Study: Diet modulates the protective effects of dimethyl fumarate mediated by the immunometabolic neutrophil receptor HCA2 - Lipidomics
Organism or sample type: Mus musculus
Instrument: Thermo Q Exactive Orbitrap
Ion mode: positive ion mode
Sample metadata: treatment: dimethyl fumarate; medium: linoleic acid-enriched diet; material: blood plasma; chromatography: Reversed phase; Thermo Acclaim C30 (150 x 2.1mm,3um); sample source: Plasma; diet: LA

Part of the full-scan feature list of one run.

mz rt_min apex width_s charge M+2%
820.740 26.23 2.4e5 7 1 -
898.789 26.23 2.2e5 7 - -
853.727 26.23 2.2e5 7 1 -
926.821 26.23 2.1e5 7 - -
523.473 26.23 1.9e5 12 - -
1597.515 26.52 2.1e5 11 1 77
671.576 26.76 2.4e5 6 1 -
369.351 29.64 1.0e6 6 1 -
695.574 29.64 7.8e5 6 1 25
876.802 29.64 7.0e5 6 1 21
690.619 29.64 6.3e5 6 1 -
881.758 29.64 3.1e5 6 1 24
874.787 29.64 2.9e5 6 1 -
848.771 29.64 2.6e5 6 1 -
671.574 29.64 2.4e5 6 - -
369.351 29.91 5.4e5 5 1 -
695.574 29.91 3.7e5 5 1 -
690.619 29.91 2.1e5 5 1 -
695.575 30.21 2.5e5 5 1 25
695.574 30.75 2.2e5 5 1 -
465.467 35.78 2.1e5 407 - -
664.679 36.06 1.9e5 390 - -
492.496 36.24 5.5e5 419 - -
520.527 36.24 2.7e5 406 - -
524.522 36.29 4.5e5 431 1 -
608.616 36.29 3.3e5 384 - -
493.499 36.31 2.1e5 421 - -
580.585 36.35 3.6e5 419 - -
552.554 36.37 5.2e5 412 1 -
636.647 36.37 2.5e5 397 - -
464.465 36.64 5.9e5 438 - -
920.840 36.73 9.3e5 9 1 -
716.878 36.73 8.7e5 9 1 -
988.827 36.73 8.7e5 9 1 -
256.299 36.73 8.4e5 10 1 -
852.852 36.73 8.2e5 9 1 5
566.887 36.73 7.8e5 9 1 -
1056.815 36.73 7.7e5 9 1 -
784.865 36.73 7.6e5 9 1 -
702.862 36.73 7.5e5 9 1 -
634.875 36.73 7.5e5 9 1 -
770.849 36.73 7.4e5 9 1 -
648.890 36.73 7.3e5 9 1 -
838.836 36.73 7.0e5 9 1 -
906.824 36.73 6.6e5 9 1 -
498.900 36.73 6.6e5 9 1 -
580.903 36.73 6.4e5 9 1 -
430.913 36.73 6.0e5 10 - -
444.928 36.73 5.9e5 9 - -
974.811 36.73 5.9e5 9 1 -
1124.803 36.73 5.6e5 9 1 -
512.916 36.73 5.3e5 10 1 -
1192.789 36.73 5.1e5 9 1 -
1042.799 36.73 4.9e5 9 1 -
934.856 36.73 4.7e5 9 - -
1002.844 36.73 4.4e5 9 1 -
866.869 36.73 4.1e5 10 1 -
1260.776 36.73 3.7e5 10 1 -
1070.831 36.73 3.6e5 9 1 -
1110.786 36.73 3.5e5 9 - -
798.881 36.73 3.1e5 9 - -
1138.819 36.73 2.9e5 9 1 -
730.894 36.73 2.9e5 10 - -
1206.807 36.73 2.8e5 9 1 -
662.906 36.73 2.6e5 9 - -
594.919 36.73 2.5e5 10 - -
1328.764 36.73 2.5e5 9 1 -
1178.773 36.73 2.4e5 9 1 -
510.506 36.73 2.3e5 120 1 -
526.931 36.73 2.2e5 9 - -
879.838 36.73 2.0e5 7 - -
886.846 36.73 2.0e5 9 - -
1274.795 36.73 2.0e5 10 1 -
954.834 36.73 2.0e5 9 - -
458.944 36.73 1.9e5 12 - -
1022.820 36.73 1.9e5 14 - -
1090.809 36.73 1.9e5 7 - -
947.825 36.73 1.9e5 9 - -
1015.814 36.73 1.8e5 7 - -
1246.761 36.73 1.8e5 9 - -
981.818 36.73 1.8e5 7 1 -
913.830 36.73 1.8e5 9 - -
331.044 36.81 3.3e5 9 - -
411.093 36.81 2.3e5 11 - -
